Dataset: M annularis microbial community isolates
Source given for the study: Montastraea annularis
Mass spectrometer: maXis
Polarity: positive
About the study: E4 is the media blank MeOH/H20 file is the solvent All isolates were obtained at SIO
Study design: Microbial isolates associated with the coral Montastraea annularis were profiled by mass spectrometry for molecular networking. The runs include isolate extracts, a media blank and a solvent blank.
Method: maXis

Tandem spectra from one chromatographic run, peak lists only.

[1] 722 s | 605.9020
	129.989|63
	158.969|50
	180.013|45
	197.978|35
	216.926|70
	226.950|55
	226.976|36
	251.158|50
	265.961|38
	270.973|34
	282.981|52
	285.842|48
	298.966|46
	334.915|68
	334.956|39
	355.081|40
	385.212|43
	401.936|71
	402.842|44
	404.921|49
	430.924|52
	439.137|40
	469.146|49
	469.907|35
	475.821|49
	497.859|45
	517.323|56
	526.985|61
	549.367|51
	563.394|54
	574.910|52
	577.148|41
	602.467|91
	603.400|100
	604.401|38
	605.899|52

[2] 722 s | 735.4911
	150.980|41
	228.961|29
	233.184|45
	240.194|28
	259.910|30
	330.884|28
	363.950|33
	379.909|29
	397.852|46
	426.809|33
	430.912|56
	432.941|35
	464.942|33
	469.767|34
	477.780|38
	479.782|33
	485.896|33
	498.884|28
	536.156|31
	551.836|41
	576.781|33
	584.338|39
	597.897|35
	599.478|38
	600.861|36
	637.311|46
	643.759|32
	664.390|38
	671.277|33
	672.359|41
	680.854|34
	692.576|32
	700.518|31
	708.034|33
	733.534|51
	735.483|100

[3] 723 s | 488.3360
	158.969|30
	216.926|20
	216.946|43
	217.920|38
	223.903|25
	226.951|100
	240.919|38
	242.915|37
	262.904|45
	267.962|23
	284.901|27
	308.910|20
	311.952|30
	322.869|26
	333.174|23
	337.132|43
	350.794|24
	366.885|23
	376.888|38
	377.904|40
	383.999|46
	385.239|25
	401.937|23
	420.881|23
	422.886|40
	439.830|31
	444.898|69
	447.429|37
	448.296|31
	470.875|21
	485.115|22
	485.346|47
	485.383|60
	486.238|40
	486.379|30
	488.339|40

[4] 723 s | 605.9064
	129.991|52
	158.964|56
	163.017|48
	197.986|61
	226.943|47
	226.964|49
	229.036|68
	243.945|57
	262.998|52
	265.963|52
	266.967|55
	295.082|57
	307.214|51
	308.980|47
	336.935|41
	362.120|49
	362.866|59
	362.931|64
	380.872|45
	401.947|87
	402.966|84
	404.813|43
	406.957|56
	439.154|71
	469.332|40
	469.921|52
	470.914|65
	537.327|40
	540.804|41
	559.313|47
	591.563|40
	602.438|40
	602.487|52
	603.409|100
	603.449|51
	603.527|59

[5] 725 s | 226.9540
	95.079|22
	133.989|45
	158.106|29
	158.968|100
	159.967|30
	184.987|33
	209.109|17
	210.112|39
	212.149|38
	225.138|34
	225.168|24

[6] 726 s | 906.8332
	213.890|25
	214.015|24
	226.952|100
	227.096|38
	287.199|30
	353.217|29
	362.929|26
	430.923|24
	445.262|29
	453.839|40
	462.853|24
	498.832|29
	498.901|38
	505.885|24
	558.792|25
	597.777|29
	600.820|25
	607.812|29
	624.861|31
	633.732|31
	634.880|51
	637.061|24
	644.341|24
	655.521|27
	671.464|30
	729.729|26
	770.835|32
	771.310|25
	797.735|26
	810.801|28
	815.809|24
	832.901|26
	837.505|33
	839.261|37
	846.751|29
	903.110|33

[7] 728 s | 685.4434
	109.101|27
	135.001|25
	157.086|23
	161.020|43
	173.080|31
	216.917|25
	221.138|30
	226.948|24
	244.906|22
	270.995|30
	274.092|28
	285.899|30
	311.291|26
	312.879|21
	320.867|28
	362.931|34
	384.337|23
	420.892|31
	423.098|21
	430.907|22
	431.076|26
	443.876|25
	467.145|25
	483.890|24
	493.788|26
	506.867|21
	527.273|21
	595.802|22
	598.762|30
	618.952|22
	619.528|22
	629.322|28
	650.452|21
	682.531|24
	683.452|34
	685.435|100

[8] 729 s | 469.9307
	125.047|20
	129.062|15
	129.987|29
	132.986|20
	172.112|18
	200.980|27
	216.928|18
	221.975|25
	226.948|27
	244.843|15
	260.988|11
	265.957|100
	266.008|4
	266.989|27
	268.970|20
	287.033|23
	294.931|20
	301.201|19
	316.226|3
	336.927|16
	355.938|9
	360.810|16
	387.172|21
	399.244|13
	402.781|5
	420.377|10
	422.790|22
	464.739|18
	467.212|30
	467.303|17
	467.363|19
	468.090|24
	468.279|28

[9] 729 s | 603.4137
	129.981|79
	135.006|67
	145.963|64
	158.961|67
	175.136|92
	181.944|82
	196.993|61
	226.951|82
	228.954|75
	241.914|54
	245.117|57
	265.269|57
	265.966|79
	267.974|79
	294.938|59
	315.117|66
	328.871|92
	365.890|72
	401.939|100
	402.941|67
	435.206|57
	449.913|66
	462.850|74
	465.223|59
	468.197|74
	469.910|89
	534.094|98
	556.863|79
	564.842|66
	571.346|69
	583.336|67
	587.817|69
	600.227|72
	600.380|92
	601.392|89
	601.541|59

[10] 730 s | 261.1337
	106.065|11
	131.943|10
	245.121|12
	245.239|10
	246.131|10
	248.122|6
	257.189|3
	259.100|17
	259.180|12
	259.292|8
	261.135|100

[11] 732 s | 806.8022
	98.000|22
	129.993|22
	146.118|100
	147.125|21
	151.167|23
	158.968|32
	161.127|19
	242.929|19
	265.995|17
	329.248|21
	331.222|18
	430.905|19
	465.211|34
	469.928|21
	527.870|17
	537.928|18
	556.732|22
	575.433|19
	593.284|23
	601.880|16
	610.759|16
	628.837|19
	674.769|19
	692.256|21
	696.428|20
	717.730|21
	720.717|18
	727.707|19
	741.762|16
	742.285|18
	753.946|19
	762.269|18
	763.659|16
	765.111|16
	776.763|19
	777.684|18

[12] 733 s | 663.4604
	129.995|24
	158.964|35
	171.112|21
	226.951|51
	251.050|16
	252.968|25
	255.944|16
	265.958|18
	280.908|17
	355.655|32
	356.830|18
	364.342|19
	369.890|18
	383.170|19
	393.891|20
	406.837|21
	411.996|19
	423.795|19
	439.202|44
	440.206|19
	454.928|17
	457.299|19
	495.261|100
	496.294|19
	525.358|17
	531.778|24
	552.332|22
	594.252|18
	607.429|18
	609.407|17
	619.845|21
	625.254|17
	626.931|17
	628.381|22
	661.470|17
	663.462|69

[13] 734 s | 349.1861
	192.090|22
	226.946|24
	233.118|23
	268.866|19
	280.218|29
	280.998|25
	347.173|26
	349.185|100

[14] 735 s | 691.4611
	129.986|17
	158.964|16
	174.934|19
	197.123|19
	216.917|23
	226.183|22
	226.956|44
	243.951|14
	266.958|20
	269.867|15
	270.983|21
	331.891|18
	360.857|18
	362.929|14
	370.192|14
	401.937|17
	487.951|15
	488.874|14
	517.509|16
	556.880|21
	575.822|14
	616.807|15
	627.095|17
	627.249|23
	628.829|22
	664.478|20
	666.504|16
	682.808|16
	687.411|32
	687.459|24
	688.443|20
	688.490|17
	689.160|15
	689.528|19
	689.696|15
	691.461|100

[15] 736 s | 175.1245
	120.078|17
	133.102|26
	145.076|19
	159.096|29
	160.104|18
	161.099|27
	173.087|24
	173.116|27
	175.124|100

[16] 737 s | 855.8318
	175.032|41
	189.138|42
	226.951|100
	227.957|37
	351.071|39
	379.919|37
	420.909|34
	455.314|38
	465.205|35
	528.828|41
	539.390|46
	540.828|40
	583.875|43
	608.772|35
	634.879|38
	635.285|47
	640.438|34
	655.566|40
	685.432|43
	688.412|40
	725.822|39
	728.251|44
	760.795|39
	761.810|37
	776.715|35
	784.777|43
	786.206|51
	789.779|44
	799.214|37
	803.274|39
	807.247|47
	807.801|37
	809.748|34
	812.290|38
	823.775|43
	830.232|36

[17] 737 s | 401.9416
	115.976|44
	122.060|47
	122.117|6
	129.985|68
	193.000|52
	198.961|75
	198.992|38
	201.079|36
	226.945|35
	241.104|45
	243.069|29
	265.966|100
	311.319|34
	315.142|29
	337.099|30
	399.213|36
	399.272|47
	399.312|10
	400.203|36
	400.231|52
	400.315|20

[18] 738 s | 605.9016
	107.969|42
	129.988|64
	158.966|50
	159.974|38
	226.954|25
	243.929|34
	265.961|42
	266.964|24
	268.085|31
	311.235|45
	312.886|26
	320.674|47
	331.187|29
	383.846|27
	401.936|52
	403.053|25
	403.180|33
	429.009|30
	430.853|24
	432.936|24
	453.210|24
	469.914|45
	491.276|34
	539.259|30
	540.257|26
	540.803|25
	547.772|24
	549.179|24
	559.124|24
	560.818|22
	603.135|27
	603.415|100
	603.480|56
	604.396|27

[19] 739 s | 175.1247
	107.970|49
	118.072|30
	132.082|46
	146.096|49
	147.020|54
	147.102|51
	159.094|42
	160.103|100
	160.813|59
	161.110|39
	173.084|39
	173.121|44

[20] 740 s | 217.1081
	172.109|8
	191.123|13
	215.114|8
	215.156|11
	215.247|6
	217.105|100

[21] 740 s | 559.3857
	158.959|18
	190.905|25
	203.906|23
	204.065|26
	218.921|26
	226.947|20
	240.906|20
	259.112|24
	262.897|18
	284.813|19
	304.854|23
	342.837|19
	348.870|22
	352.898|36
	353.903|21
	361.135|19
	362.933|19
	376.904|21
	376.911|29
	384.824|18
	420.899|17
	422.880|22
	425.158|21
	446.876|22
	451.816|18
	457.220|19
	464.744|21
	465.469|21
	466.863|39
	469.843|25
	520.316|26
	557.096|29
	557.300|20
	557.342|19
	557.444|34
	559.382|100

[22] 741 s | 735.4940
	158.969|29
	175.034|36
	197.972|35
	213.070|33
	226.953|60
	226.987|34
	243.957|54
	262.865|37
	265.962|45
	270.972|34
	300.870|35
	395.186|31
	415.865|35
	420.899|35
	430.910|60
	432.845|38
	447.901|34
	460.808|38
	464.896|30
	498.905|41
	504.786|40
	536.021|31
	584.885|37
	635.808|29
	648.732|41
	663.609|32
	667.426|33
	687.809|30
	689.803|43
	690.759|28
	715.722|33
	722.821|29
	731.994|30
	732.053|44
	733.539|42
	735.487|100

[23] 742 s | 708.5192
	135.003|42
	158.964|47
	175.956|39
	195.837|35
	226.952|82
	275.192|51
	322.861|38
	325.281|43
	330.894|42
	340.852|37
	362.857|36
	366.903|35
	372.164|44
	439.236|43
	489.479|39
	495.275|37
	496.288|50
	504.822|41
	507.163|50
	523.324|46
	538.931|46
	551.297|39
	551.330|72
	552.320|53
	568.904|42
	592.819|46
	607.382|47
	608.383|41
	616.751|48
	644.116|36
	663.444|96
	663.522|44
	667.539|39
	705.476|41
	706.128|100
	706.182|37

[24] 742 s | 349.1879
	216.925|100
	249.179|55
	326.962|49
	347.282|71

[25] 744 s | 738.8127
	123.042|34
	158.970|98
	226.965|71
	265.954|100
	293.166|39
	298.186|39
	298.884|43
	318.943|36
	335.258|34
	401.936|74
	430.915|76
	431.916|44
	437.864|37
	441.943|37
	469.921|91
	474.829|51
	476.812|44
	489.798|56
	530.998|39
	532.883|44
	537.148|36
	552.402|55
	566.894|47
	614.794|35
	615.065|53
	620.805|36
	624.796|35
	632.261|36
	659.933|45
	662.311|69
	669.630|40
	688.751|36
	735.465|79
	735.509|42
	735.661|38
	736.497|59

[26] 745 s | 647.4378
	135.006|25
	158.965|32
	181.951|25
	189.185|34
	226.951|34
	240.920|22
	262.898|42
	265.971|27
	280.901|28
	308.984|25
	309.992|29
	312.979|23
	313.254|30
	362.939|31
	374.914|23
	376.896|25
	378.895|40
	410.859|23
	444.871|23
	447.892|32
	453.038|23
	456.793|26
	466.853|29
	511.289|27
	512.868|45
	514.884|24
	549.802|34
	556.833|22
	577.116|28
	594.790|36
	643.634|25
	643.840|24
	643.876|31
	644.422|23
	645.482|31
	647.434|100

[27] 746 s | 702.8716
	135.002|17
	157.167|10
	158.964|15
	226.953|36
	227.961|17
	294.931|13
	362.922|18
	362.961|13
	371.173|16
	378.915|12
	406.777|15
	423.317|12
	430.914|100
	431.916|17
	432.922|12
	449.751|11
	464.910|16
	498.909|39
	499.926|11
	501.350|12
	523.869|10
	533.835|12
	534.331|16
	551.337|10
	565.512|14
	566.879|13
	591.825|9
	597.320|13
	611.741|9
	612.888|11
	621.421|13
	625.802|10
	626.354|16
	631.806|11
	668.679|9
	699.478|13

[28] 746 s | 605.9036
	113.887|37
	129.989|36
	198.962|47
	219.214|40
	226.951|100
	266.185|44
	266.994|36
	267.983|55
	284.848|41
	334.964|52
	341.691|34
	351.716|49
	353.831|40
	355.074|54
	383.221|40
	401.941|49
	424.930|35
	432.069|40
	469.922|77
	470.847|36
	470.925|75
	471.378|41
	473.950|42
	498.904|38
	508.819|44
	512.752|36
	535.366|42
	536.338|44
	540.232|49
	560.760|36
	563.471|49
	576.367|44
	603.305|37
	603.405|61
	603.455|37
	604.321|35

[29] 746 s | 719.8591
	108.998|37
	125.056|27
	162.941|25
	226.955|100
	240.920|37
	242.934|24
	330.876|24
	331.182|23
	348.898|25
	353.262|24
	360.774|28
	369.195|27
	370.928|30
	371.150|22
	399.919|25
	430.918|48
	447.901|43
	447.906|32
	452.159|27
	510.813|25
	534.851|28
	589.157|32
	602.342|27
	610.836|38
	628.830|25
	631.446|35
	652.790|22
	664.438|31
	673.321|25
	687.448|26
	687.745|27
	715.939|26
	716.460|26
	717.211|29
	717.504|22
	717.576|27

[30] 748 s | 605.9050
	106.952|17
	121.146|18
	129.986|25
	158.965|48
	226.951|26
	244.182|25
	249.139|24
	264.132|21
	265.963|26
	265.991|16
	279.131|29
	284.855|20
	299.197|29
	300.192|26
	333.958|45
	334.913|19
	336.947|23
	362.943|26
	396.807|17
	398.802|26
	401.939|40
	404.927|19
	416.892|17
	430.913|35
	468.033|18
	469.912|19
	471.343|22
	527.330|19
	536.265|23
	537.786|20
	559.870|18
	564.019|23
	564.393|18
	603.413|100
	603.495|19
	604.351|22
